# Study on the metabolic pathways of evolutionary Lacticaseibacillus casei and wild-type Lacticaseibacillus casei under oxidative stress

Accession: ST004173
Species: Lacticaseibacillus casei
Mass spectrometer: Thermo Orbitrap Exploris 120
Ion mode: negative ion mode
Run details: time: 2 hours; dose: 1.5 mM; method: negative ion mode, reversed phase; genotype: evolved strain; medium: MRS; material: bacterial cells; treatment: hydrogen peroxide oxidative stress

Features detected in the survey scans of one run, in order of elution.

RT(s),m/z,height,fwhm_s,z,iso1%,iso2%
215,631.3199,8.9e5,2,1,27,-
215,527.1921,6.7e5,2,1,26,31
215,230.0672,6.1e5,2,-,-,-
215,157.0508,4.4e5,2,-,-,-
216,417.2147,9.5e5,3,1,28,-
216,404.1467,8.4e5,2,1,21,-
216,650.2509,8.2e5,4,1,34,-
216,409.2095,8.1e5,3,1,18,-
216,461.1683,3.2e6,4,1,22,-
216,372.1781,5.0e5,3,-,-,-
216,836.4324,2.9e6,3,1,53,14
216,478.2311,1.7e6,2,1,21,-
216,488.2520,1.1e6,2,-,-,-
216,484.2420,4.9e5,3,-,-,-
216,525.2493,1.6e6,2,1,41,35
216,514.2890,4.4e5,3,-,-,-
216,746.3005,4.1e5,4,1,41,-
217,581.2953,1.5e6,3,1,24,18
217,603.2791,8.8e5,2,1,26,-
217,715.2835,7.5e5,2,1,42,-
217,869.4622,6.0e5,3,1,46,-
217,186.1138,5.7e5,3,-,-,-
217,391.2100,2.7e6,2,1,17,-
217,378.2169,1.5e6,3,1,20,32
217,565.1208,7.1e5,3,1,32,-
217,153.0195,7.1e5,2,-,-,-
217,482.2141,5.6e5,2,-,-,-
217,342.2401,2.9e6,3,1,20,-
217,736.3907,2.7e6,2,1,42,11
217,194.0461,7.9e5,2,-,-,-
217,362.2088,7.8e5,2,1,19,-
217,346.1411,6.4e5,3,-,-,-
217,826.3280,5.3e5,2,1,50,-
217,492.2578,5.1e5,3,-,-,-
217,592.2418,4.3e5,2,2,95,-
217,665.3162,2.4e6,2,1,37,37
217,675.3460,1.9e6,2,1,32,9
217,423.2254,1.2e6,2,1,22,-
217,250.0724,7.0e5,3,1,18,-
217,263.1041,6.0e5,2,-,-,-
217,454.2312,5.2e5,3,-,-,-
217,602.2113,4.6e5,2,-,-,-
217,321.1098,4.3e5,2,-,-,-
217,640.3322,4.3e5,3,-,-,-
218,236.0568,1.1e6,3,1,11,-
218,257.1510,6.9e5,2,-,-,-
218,512.2375,5.8e5,3,-,-,-
218,245.1146,4.8e5,5,-,-,-
218,556.2632,4.7e5,6,1,33,-
218,427.2565,4.3e5,4,-,-,-
218,338.0886,1.4e6,3,1,17,-
218,913.4883,1.1e6,3,1,51,14
218,364.1881,8.5e5,5,1,22,-
218,317.1722,7.0e5,2,-,-,-
218,527.2262,6.0e5,2,1,36,-
218,560.2735,5.4e5,3,-,-,-
218,615.3160,9.5e5,2,1,35,-
218,227.1040,9.4e5,2,-,-,-
218,561.2785,9.3e5,3,1,28,-
218,566.7517,7.3e5,3,2,61,-
218,883.4495,4.9e5,3,2,96,-
218,411.2254,4.3e5,3,-,-,-
219,601.3001,1.7e6,2,1,35,-
219,471.2832,6.4e5,3,1,26,-
219,526.3257,5.2e5,2,-,-,-
219,559.2985,4.6e5,2,1,37,-
219,625.3221,1.8e6,2,1,30,28
219,618.2793,8.8e5,2,1,35,-
219,755.3974,8.6e5,2,1,44,-
219,244.0830,7.6e5,3,-,-,-
219,635.3534,5.9e5,2,-,-,-
219,468.2472,5.6e5,5,-,-,-
219,406.1990,5.4e5,8,-,-,-
219,656.2985,2.6e6,2,2,60,-
219,174.0774,2.5e6,2,1,8,-
219,207.0778,1.2e6,2,1,17,-
219,164.0719,7.5e5,2,-,-,-
219,519.2110,7.3e5,2,1,35,-
219,348.1932,5.2e5,5,-,-,-
219,316.1672,4.9e5,2,-,-,-
219,709.3436,2.8e6,2,1,35,34
219,334.1776,2.5e6,4,1,19,-
219,957.5144,1.6e6,3,1,47,19
219,551.2845,1.4e6,3,1,28,-
219,828.4007,1.1e6,2,1,41,14
219,411.2618,6.2e5,2,-,-,-
219,629.3316,5.2e5,3,1,55,-
219,535.1102,5.0e5,3,-,-,-
219,496.3147,4.5e5,2,-,-,-
220,657.3274,1.7e6,3,1,54,10
220,212.0931,1.6e6,2,1,10,-
220,225.1135,1.5e6,2,1,15,-
220,202.1087,1.5e6,2,1,10,-
220,311.0808,1.3e6,2,1,14,31
220,397.2460,1.3e6,7,1,21,-
220,551.2160,1.1e6,2,1,30,-
220,723.3327,4.2e5,3,1,42,-
220,616.2457,2.8e6,4,1,35,7
220,390.1674,1.0e6,2,1,26,-
220,192.0669,8.2e5,2,-,-,-
220,648.3016,4.6e5,2,2,49,-
220,392.1832,2.3e6,3,1,21,-
220,112.9994,6.3e5,154,-,-,-
220,597.2903,5.2e5,4,-,-,-
220,583.3101,4.2e5,3,-,-,-
221,669.3484,2.4e6,2,1,28,34
221,900.4492,2.2e6,2,1,50,15
221,497.3355,1.2e6,2,1,28,-
221,679.3770,8.9e5,2,1,29,-
221,514.3254,5.0e5,2,1,34,-
221,455.2155,1.8e6,2,1,21,-
221,530.2398,1.4e6,2,1,41,35
221,222.0775,1.2e6,2,-,-,-
221,378.2037,7.0e5,2,1,25,-
221,699.3219,4.2e5,2,-,-,-
221,753.3699,3.0e6,2,1,36,33
221,129.0195,1.2e6,96,-,-,-
221,849.4722,1.1e6,2,1,42,-
221,199.0590,6.7e5,2,-,-,-
221,255.9365,5.0e5,2,-,-,-
221,231.0990,4.5e5,3,-,-,-
221,431.2304,1.1e6,3,1,21,-
221,437.2774,8.0e5,6,1,28,-
221,85.0659,7.8e5,2,-,-,-
221,918.4480,7.5e5,3,1,56,-
221,266.1150,7.2e5,2,-,-,-
222,304.1769,4.2e5,1,-,-,-
222,130.0875,1.4e6,2,1,9,-
222,255.1354,9.6e5,3,-,-,-
222,287.1253,6.0e5,6,-,-,-
222,272.1255,5.1e5,3,-,-,-
222,178.0512,4.9e5,2,-,-,-
222,713.3742,3.4e6,2,1,35,24
222,374.2088,2.1e6,4,1,24,-
222,397.2099,8.9e5,5,-,-,-
222,652.3319,7.1e5,2,1,28,-
222,539.2647,6.5e5,2,1,53,45
222,927.5043,5.2e5,3,1,42,-
222,893.4976,4.2e5,1,-,-,-
223,723.4034,1.7e6,2,1,36,10
223,797.3958,2.0e6,2,1,38,35
223,376.2247,1.1e6,2,1,25,-
223,637.2275,1.1e6,3,1,41,-
223,189.0771,8.4e5,2,-,-,-
223,356.2557,7.6e5,2,-,-,-
223,763.4718,6.7e5,2,1,48,-
223,392.2326,5.7e5,2,1,26,41
223,298.1301,5.3e5,2,-,-,-
223,976.5492,4.8e5,4,1,56,-
223,258.1099,4.2e5,3,-,-,-
223,372.1569,3.1e6,2,1,21,-
223,121.0297,2.9e6,2,1,7,-
223,195.0778,1.0e6,2,-,-,-
223,565.3000,5.7e5,3,-,-,-
223,477.2356,5.7e5,2,-,-,-
223,552.3011,4.3e5,4,-,-,-
223,685.3195,2.5e6,2,2,70,-
223,390.1675,1.1e6,2,1,22,-
223,439.2933,6.2e5,5,-,-,-
223,483.2469,6.0e5,2,-,-,-
224,566.2838,3.2e6,2,1,29,6
224,641.2924,1.4e6,2,2,70,-
224,585.3053,1.3e6,4,1,38,-
224,112.9857,1.1e6,27,-,-,-
224,84.0445,1.1e6,2,-,-,-
224,488.2634,1.1e6,2,-,-,-
224,792.3720,9.2e5,2,1,52,45
224,130.0511,8.4e5,3,-,-,-
224,971.5294,7.9e5,3,1,43,18
224,206.0826,6.0e5,2,1,19,-
224,243.0990,5.7e5,4,-,-,-
224,84.1559,4.5e5,1,-,-,-
224,767.4298,2.6e6,2,1,37,9
224,455.2517,1.9e6,2,1,21,-
224,117.0194,1.2e6,65,-,-,-
224,491.2298,7.4e5,2,1,18,33
224,326.1726,6.2e5,3,-,-,-
224,443.1948,5.7e5,3,1,33,-
224,812.4433,3.0e6,2,1,45,13
224,625.3369,2.6e6,3,1,40,8
224,841.4226,1.5e6,2,1,39,51
224,575.2720,1.2e6,2,2,75,-
225,314.1726,1.2e6,2,1,18,-
225,257.1147,1.0e6,8,-,-,-
225,173.0822,6.4e5,2,-,-,-
225,350.1493,5.8e5,4,1,23,-
225,364.9474,5.0e5,3,-,-,-
225,685.3682,5.0e5,3,1,50,-
225,690.3368,1.3e6,3,1,40,-
225,243.1717,8.2e5,3,1,13,-
225,362.9504,5.1e5,2,-,-,-
225,674.2807,4.4e5,3,-,-,-
225,201.0884,1.1e6,4,-,-,-
225,733.3887,5.2e5,2,-,-,-
225,470.2424,4.7e5,2,1,36,-
225,811.4559,2.9e6,2,-,-,-
225,801.4271,9.2e5,2,1,38,38
225,469.2310,5.9e5,10,-,-,-
226,885.4484,9.1e5,2,1,44,49
226,620.3103,1.7e6,3,1,36,14
226,385.1409,1.3e6,1,1,18,-
226,301.1409,7.0e5,5,-,-,-
226,761.4228,5.0e5,2,1,37,-
226,404.1835,5.0e5,2,-,-,-
226,183.0666,4.7e5,2,-,-,-
226,209.0822,4.6e5,2,-,-,-
226,264.0881,3.1e6,2,1,17,-
226,356.9023,1.1e6,2,1,14,-
226,560.2717,9.0e5,3,1,33,-
226,611.3057,8.8e5,2,-,-,-
226,680.3278,7.5e5,3,1,34,-
226,581.2952,6.9e5,3,1,31,-
226,246.0775,6.6e5,2,-,-,-
226,468.2471,6.4e5,4,1,21,-
227,651.3259,1.1e6,2,1,37,-
227,329.1359,7.0e5,4,-,-,-
227,471.2627,6.8e5,3,1,38,-
227,777.4142,6.3e5,3,1,44,-
227,602.3318,5.9e5,3,1,40,-
227,405.2248,5.6e5,4,1,24,-
227,723.3314,5.1e5,4,1,43,-
227,187.0073,3.3e6,2,1,8,5
227,855.4826,2.4e6,2,1,41,14
227,929.4754,5.6e5,2,-,-,-
227,845.4540,5.6e5,2,1,41,35
227,236.0931,1.0e6,2,1,14,-
227,217.1084,5.5e5,2,-,-,-
227,498.2579,5.0e5,3,1,29,-
227,793.4116,1.7e6,2,1,43,11
227,186.0774,9.6e5,3,-,-,-
227,407.2040,8.6e5,3,1,20,-
227,328.1882,6.4e5,3,-,-,-
227,575.2476,4.2e5,6,1,33,-
227,412.2011,4.1e5,2,1,41,-
228,91.0037,1.7e6,164,-,-,-
228,632.2401,1.0e6,4,1,30,10
228,389.1934,8.0e5,3,1,22,-
228,213.0884,5.0e5,2,-,-,-
228,564.2602,4.6e5,2,1,36,32
228,208.0617,3.0e6,2,1,10,-
228,899.5083,1.8e6,2,1,44,12
228,560.2369,6.6e5,3,1,28,-
228,91.0478,6.0e5,1,-,-,-
228,983.5291,2.5e6,2,1,50,23
228,437.2410,7.7e5,6,1,23,-
228,617.2588,5.4e5,3,1,27,-
228,257.1509,2.2e6,3,-,-,-
228,572.2733,1.2e6,2,1,34,-
228,293.1276,5.4e5,3,-,-,-
228,231.0989,4.2e5,3,-,-,-
229,488.2156,1.0e6,2,1,24,-
229,560.7678,5.0e5,2,-,-,-
229,943.5342,1.3e6,2,1,37,14
229,244.1194,6.5e5,3,-,-,-
229,461.2029,5.7e5,2,1,26,-
229,411.2253,1.3e6,4,1,23,-
229,366.9241,1.0e6,2,1,16,96
229,228.0880,9.4e5,2,-,-,-
229,865.4672,7.1e5,2,1,47,17
229,294.9111,6.2e5,3,-,-,-
230,235.0727,5.1e5,2,1,22,-
230,894.5110,4.5e5,2,1,46,-
230,987.5604,7.1e5,2,1,42,-
231,231.0778,2.3e6,2,1,14,-
231,374.1724,1.0e6,2,1,26,-
231,439.2568,6.1e5,3,1,29,-
231,802.3064,4.9e5,3,1,57,-
231,162.8393,1.9e6,24,-,-,-
231,396.9348,6.5e5,2,1,15,100
231,233.0435,5.9e5,2,-,-,-
231,909.4927,5.8e5,2,1,55,-
231,410.1491,5.8e5,2,1,29,33
231,147.0453,5.4e5,2,-,-,-
231,325.8977,5.2e5,2,-,-,-
231,425.2410,4.6e5,4,1,33,-
231,228.1244,4.2e5,2,-,-,-
231,160.8422,1.9e6,26,-,-,-
231,538.3619,7.6e5,2,1,30,-
231,289.1198,6.0e5,2,1,20,-
231,678.3840,5.6e5,2,1,42,-
231,397.2098,5.2e5,6,1,18,-
231,788.4001,4.7e5,3,1,35,-
231,327.8948,4.3e5,2,-,-,-
231,690.3844,4.2e5,2,1,44,-
231,455.2156,4.5e5,5,-,-,-
232,257.1510,2.3e6,2,1,14,-
232,271.1667,1.8e6,3,1,14,-
232,307.1434,6.1e5,2,1,18,28
232,164.8363,6.1e5,20,-,-,-
232,293.1278,5.9e5,2,-,-,-
232,892.4329,5.8e5,3,1,57,-
232,171.0665,1.2e6,3,1,8,-
232,174.0563,5.6e5,2,-,-,-
232,517.2312,5.1e5,3,1,31,-
232,665.3415,4.4e5,3,1,53,-
233,587.3308,1.0e6,2,1,27,-
233,245.0936,8.6e5,2,1,14,-
233,201.8023,1.5e6,18,-,-,-
233,273.1096,1.3e6,2,1,14,-
233,241.1086,8.7e5,2,1,13,-
233,164.0356,9.3e5,2,-,-,-
233,271.1303,5.2e5,5,-,-,-
234,193.8158,7.4e5,16,-,-,-
234,262.0724,4.2e5,2,-,-,-
234,204.0669,2.0e6,2,1,14,-
234,483.2469,1.4e6,3,1,30,-
234,273.1460,6.0e5,3,1,15,-
234,503.2156,4.8e5,3,1,36,-
234,257.0459,4.6e5,2,1,16,-
234,117.0195,1.2e6,6,-,-,-
234,201.0884,1.1e6,2,1,11,-
234,639.3153,6.7e5,3,1,35,-
234,431.1943,5.8e5,3,1,29,-
235,718.3681,6.9e5,3,1,48,12
235,342.1099,5.7e5,3,1,17,-
235,471.2262,4.6e5,3,1,29,-
236,186.1138,1.4e6,2,1,11,-
236,439.2078,8.2e5,2,1,25,-
236,706.3318,6.2e5,3,1,38,15
236,244.0830,9.3e5,4,1,12,-
236,101.0245,1.5e6,3,-,-,-
237,669.3992,3.0e6,3,1,42,9
237,390.1806,2.0e6,5,1,20,31
237,508.2784,1.9e6,2,1,26,-
237,467.2140,7.0e5,2,1,23,-
237,637.2273,4.4e5,3,1,38,-
237,354.2037,3.0e6,4,1,20,-
237,340.1880,9.2e5,4,1,20,-
237,536.3097,9.0e5,2,1,29,-
237,451.2567,6.4e5,5,-,-,-
238,258.0986,1.5e6,4,-,-,-
238,113.0245,8.5e5,18,-,-,-
238,90.0278,7.8e5,1,-,-,-
238,101.0245,1.4e6,2,-,-,-
238,291.1354,4.3e5,2,1,16,-
239,269.0459,1.5e6,2,1,17,-
239,296.0780,1.0e6,2,1,15,-
239,117.0195,1.2e6,5,-,-,-
239,245.1146,8.9e5,2,1,12,-
239,90.0278,7.5e5,2,-,-,-
240,178.0512,1.2e6,2,-,-,-
240,343.2129,5.1e5,7,-,-,-
240,203.0465,4.5e5,2,-,-,-
240,186.0774,7.3e5,3,1,9,-
240,179.0352,5.5e5,4,1,10,-
240,216.0880,4.5e5,3,-,-,-
240,231.1241,4.3e5,2,-,-,-
240,229.0622,1.1e6,2,1,12,-
240,227.0465,5.0e5,2,1,15,-
241,101.0245,1.5e6,3,-,-,-
241,517.2676,6.2e5,2,1,33,-
241,453.2724,4.3e5,7,1,21,-
242,374.1724,1.7e6,5,1,21,-
242,90.0278,7.6e5,3,-,-,-
242,220.0982,1.1e6,2,1,13,-
242,424.1648,6.9e5,2,1,24,34
242,562.1951,5.1e5,3,1,36,-
243,144.0668,3.2e6,3,1,7,-
243,388.1881,1.5e6,2,1,22,-
243,230.1037,7.8e5,3,1,14,-
243,509.2625,7.5e5,3,1,30,-
243,270.9288,4.3e5,3,-,-,-
243,796.3788,2.2e6,2,1,43,13
243,215.1040,1.1e6,3,1,9,-
243,268.9318,6.8e5,3,-,-,-
243,131.0351,5.5e5,2,-,-,-
243,241.1197,4.8e5,5,1,13,-
244,271.1666,1.0e6,7,1,14,-
244,485.2416,7.2e5,3,1,31,-
244,144.0456,2.4e6,2,1,10,-
244,96.9697,7.0e5,1,-,-,-
245,345.2285,1.1e6,4,1,21,-
245,556.2788,5.8e5,2,1,35,-
245,117.0194,1.1e6,5,-,-,-
245,90.0278,7.5e5,1,-,-,-
245,131.0351,5.1e5,1,-,-,-
245,217.0179,6.1e5,3,-,-,-
245,243.1241,5.4e5,2,1,14,-
246,101.0245,1.4e6,3,-,-,-
246,570.2942,5.9e5,2,1,27,-
246,285.1823,5.7e5,4,1,17,-
247,75.0088,3.6e6,1,-,-,-
247,745.3579,3.2e6,3,1,40,12
247,112.9993,5.4e5,5,-,-,-
248,241.0509,8.1e5,2,1,13,-
248,156.1032,7.6e5,3,1,8,-
248,75.0088,3.5e6,1,-,-,-
248,217.0620,4.9e5,3,-,-,-
249,101.0244,1.5e6,2,-,-,-
249,215.0330,6.1e5,34,1,9,-
249,417.1571,5.2e5,2,1,27,-
249,105.0194,4.6e5,27,-,-,-
250,88.0041,6.3e5,33,-,-,-
250,131.0351,6.2e5,25,1,6,-
250,243.1352,6.0e5,4,1,14,-
250,197.0224,5.6e5,29,-,-,-
250,302.9161,5.0e5,3,-,-,-
250,413.8924,2.2e6,3,1,18,99
250,507.1089,2.1e6,2,1,36,6
250,289.0275,2.1e6,2,1,16,32
